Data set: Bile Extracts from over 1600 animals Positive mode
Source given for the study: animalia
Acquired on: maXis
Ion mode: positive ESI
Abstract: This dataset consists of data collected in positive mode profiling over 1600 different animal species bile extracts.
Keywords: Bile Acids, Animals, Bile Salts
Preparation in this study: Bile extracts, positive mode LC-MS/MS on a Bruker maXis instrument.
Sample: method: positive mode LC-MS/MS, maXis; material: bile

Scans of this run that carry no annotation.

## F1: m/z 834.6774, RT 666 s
STRONG (over 25%): [226.952, 834.681]
MEDIUM (5 to 25%): [158.963, 362.928, 430.915]
WEAK (up to 5%): [175.943, 216.925, 270.956, 292.947, 294.924, 327.225, 361.030, 498.897, 566.883]

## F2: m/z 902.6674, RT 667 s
STRONG (over 25%): [226.949, 430.910, 834.679, 835.687]
MEDIUM (5 to 25%): [158.945, 158.968, 226.898, 227.950, 294.899, 294.932, 327.235, 362.916, 834.554, 836.690]

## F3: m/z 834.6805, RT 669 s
STRONG (over 25%): [226.950, 834.675]
MEDIUM (5 to 25%): [158.964, 362.928, 430.914]
WEAK (up to 5%): [218.922, 294.895, 294.935, 327.229, 354.900, 470.290, 495.186, 765.478]

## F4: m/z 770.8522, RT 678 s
STRONG (over 25%): [226.949]
MEDIUM (5 to 25%): [158.964, 362.926, 430.917]
WEAK (up to 5%): [294.908, 294.932]

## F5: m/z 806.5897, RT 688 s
STRONG (over 25%): [670.608, 671.609]
MEDIUM (5 to 25%): [672.615]
WEAK (up to 5%): [670.451]

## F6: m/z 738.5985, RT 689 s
STRONG (over 25%): [670.609, 671.614]
MEDIUM (5 to 25%): [672.620]

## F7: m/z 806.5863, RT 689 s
STRONG (over 25%): [670.610, 671.613]
MEDIUM (5 to 25%): [672.624]

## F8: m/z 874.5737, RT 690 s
STRONG (over 25%): [158.962, 226.951, 670.614]
MEDIUM (5 to 25%): [159.967, 671.607, 672.619]
WEAK (up to 5%): [226.902]

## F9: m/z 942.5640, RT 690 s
STRONG (over 25%): [158.963, 226.951]
MEDIUM (5 to 25%): [294.937, 670.608, 671.615]
WEAK (up to 5%): [227.959, 672.615]

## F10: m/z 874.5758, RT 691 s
STRONG (over 25%): [158.964, 226.951, 670.609]
MEDIUM (5 to 25%): [671.617]
WEAK (up to 5%): [227.956, 670.487, 672.583, 672.626]

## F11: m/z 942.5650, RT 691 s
STRONG (over 25%): [158.964, 226.950]
MEDIUM (5 to 25%): [294.937, 670.617, 671.609]
WEAK (up to 5%): [670.548]

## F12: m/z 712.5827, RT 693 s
STRONG (over 25%): [644.591, 645.595]
MEDIUM (5 to 25%): [644.445, 645.501, 646.598]

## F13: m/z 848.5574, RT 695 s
STRONG (over 25%): [158.964, 226.952, 644.596]
MEDIUM (5 to 25%): [644.501, 645.607, 646.611]
WEAK (up to 5%): [158.929, 159.975, 645.547, 670.590, 685.446]

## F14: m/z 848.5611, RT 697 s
STRONG (over 25%): [158.963, 226.948, 644.587]
MEDIUM (5 to 25%): [644.402, 645.559, 645.620]
WEAK (up to 5%): [218.924, 225.103, 226.872, 227.912, 227.957, 295.146, 311.966, 670.605]

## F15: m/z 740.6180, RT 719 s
STRONG (over 25%): [672.625, 673.631]
MEDIUM (5 to 25%): [226.958, 400.996, 674.632, 675.646]
WEAK (up to 5%): [134.997, 200.957, 265.966, 358.240, 430.917, 671.601, 672.426]

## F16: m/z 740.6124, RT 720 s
STRONG (over 25%): [672.631, 673.631]
MEDIUM (5 to 25%): [158.961, 200.952, 226.942, 672.464, 673.536, 674.627]
WEAK (up to 5%): [134.996, 176.057, 358.937, 671.597, 671.638, 674.559]

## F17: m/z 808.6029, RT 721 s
STRONG (over 25%): [672.628, 673.627]
MEDIUM (5 to 25%): [158.961, 200.956, 226.952, 270.983, 336.918, 362.933, 672.526, 674.625]
WEAK (up to 5%): [226.916, 330.006, 430.895, 672.456]

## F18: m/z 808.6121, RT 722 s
STRONG (over 25%): [226.953, 672.630, 673.630]
MEDIUM (5 to 25%): [200.956, 216.907, 218.080, 270.970, 271.965, 294.935, 336.933, 672.492, 672.539, 673.577, 674.624]

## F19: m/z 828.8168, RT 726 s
STRONG (over 25%): [216.922, 226.951]
MEDIUM (5 to 25%): [135.007, 158.967, 218.920, 227.959, 294.942, 352.866, 352.901, 362.922, 420.887, 690.591, 690.623, 691.642]

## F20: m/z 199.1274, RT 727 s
STRONG (over 25%): [181.116]
MEDIUM (5 to 25%): [148.973, 153.048, 169.049, 169.084, 181.079, 182.116]
WEAK (up to 5%): [97.080, 123.037, 137.052, 154.053, 170.066, 170.085, 183.114]

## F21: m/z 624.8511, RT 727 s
STRONG (over 25%): [226.952, 622.028]
MEDIUM (5 to 25%): [158.963, 216.921, 218.918, 284.287, 415.940, 540.006, 623.033]
WEAK (up to 5%): [331.953, 455.987, 475.997, 477.985, 558.002]

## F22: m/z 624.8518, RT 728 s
STRONG (over 25%): [216.921, 226.952, 622.028]
MEDIUM (5 to 25%): [158.963, 200.953, 218.916, 455.983, 477.992, 540.009, 623.032]
WEAK (up to 5%): [284.298, 291.945, 393.965, 558.018]

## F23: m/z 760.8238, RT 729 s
STRONG (over 25%): [158.965, 184.072, 216.924, 226.950]
MEDIUM (5 to 25%): [184.025, 200.954, 218.923, 227.955, 294.942, 352.899, 362.923, 488.878, 690.638, 758.553]

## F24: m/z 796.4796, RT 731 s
STRONG (over 25%): [459.253, 542.253, 675.501, 796.481]
MEDIUM (5 to 25%): [158.958, 184.073, 216.911, 226.954, 542.487, 543.253, 658.622, 659.621, 666.486, 725.554]

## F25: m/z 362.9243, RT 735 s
STRONG (over 25%): [158.964, 226.951]
MEDIUM (5 to 25%): [167.993]
WEAK (up to 5%): [157.105, 164.915, 360.260, 360.288, 361.343]

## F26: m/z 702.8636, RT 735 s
STRONG (over 25%): [184.072, 226.951]
MEDIUM (5 to 25%): [158.963, 362.923, 430.909]
WEAK (up to 5%): [227.955, 294.937]

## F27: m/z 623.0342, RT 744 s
STRONG (over 25%): [475.994, 477.989, 540.003, 558.020, 623.031]
MEDIUM (5 to 25%): [331.949, 351.964, 353.958, 393.973, 413.969, 415.964, 455.984, 457.981, 541.007]

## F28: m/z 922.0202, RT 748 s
STRONG (over 25%): [922.014]
MEDIUM (5 to 25%): [301.132]
WEAK (up to 5%): [184.070, 236.906, 492.810, 493.022, 518.392, 528.778, 528.813, 677.979, 814.520]

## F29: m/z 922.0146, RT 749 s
STRONG (over 25%): [922.016]
MEDIUM (5 to 25%): [301.136]
WEAK (up to 5%): [184.075, 194.061, 226.947, 256.881, 260.888, 267.100, 282.869, 302.135, 621.993, 706.000, 739.921, 880.689]

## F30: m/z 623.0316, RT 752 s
STRONG (over 25%): [477.989, 540.005, 558.018, 623.031]
MEDIUM (5 to 25%): [289.945, 331.954, 351.963, 393.970, 413.974, 415.973, 455.989, 457.983, 475.993, 541.007]

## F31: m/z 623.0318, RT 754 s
STRONG (over 25%): [477.988, 540.005, 558.017, 623.031]
MEDIUM (5 to 25%): [289.944, 331.954, 351.963, 393.970, 413.976, 415.975, 455.988, 457.974, 475.990, 541.001]

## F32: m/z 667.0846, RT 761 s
STRONG (over 25%): [622.031]
MEDIUM (5 to 25%): [540.009, 623.027]
WEAK (up to 5%): [477.982]

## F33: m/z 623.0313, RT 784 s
STRONG (over 25%): [477.989, 540.007, 558.018, 623.031]
MEDIUM (5 to 25%): [289.943, 331.953, 351.960, 393.971, 413.975, 415.972, 455.987, 457.982, 475.992, 541.009]

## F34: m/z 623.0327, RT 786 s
STRONG (over 25%): [475.995, 477.989, 540.005, 558.018, 623.031]
MEDIUM (5 to 25%): [289.941, 331.953, 351.961, 393.969, 413.977, 415.971, 455.989, 457.985, 541.009]

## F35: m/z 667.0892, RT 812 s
STRONG (over 25%): [622.032]
MEDIUM (5 to 25%): [540.008, 623.034]
WEAK (up to 5%): [475.999]

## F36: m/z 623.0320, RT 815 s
STRONG (over 25%): [393.971, 475.992, 477.989, 540.006, 558.016, 623.032]
MEDIUM (5 to 25%): [289.944, 331.954, 351.956, 413.977, 415.974, 455.986, 457.984, 541.009]

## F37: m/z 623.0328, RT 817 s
STRONG (over 25%): [477.988, 540.006, 558.017, 623.032]
MEDIUM (5 to 25%): [289.944, 331.954, 351.960, 393.970, 413.975, 415.971, 455.989, 457.983, 475.994, 541.008]

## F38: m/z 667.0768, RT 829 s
STRONG (over 25%): [622.030]
MEDIUM (5 to 25%): [540.007, 558.010, 621.945, 623.023]
WEAK (up to 5%): [475.992]
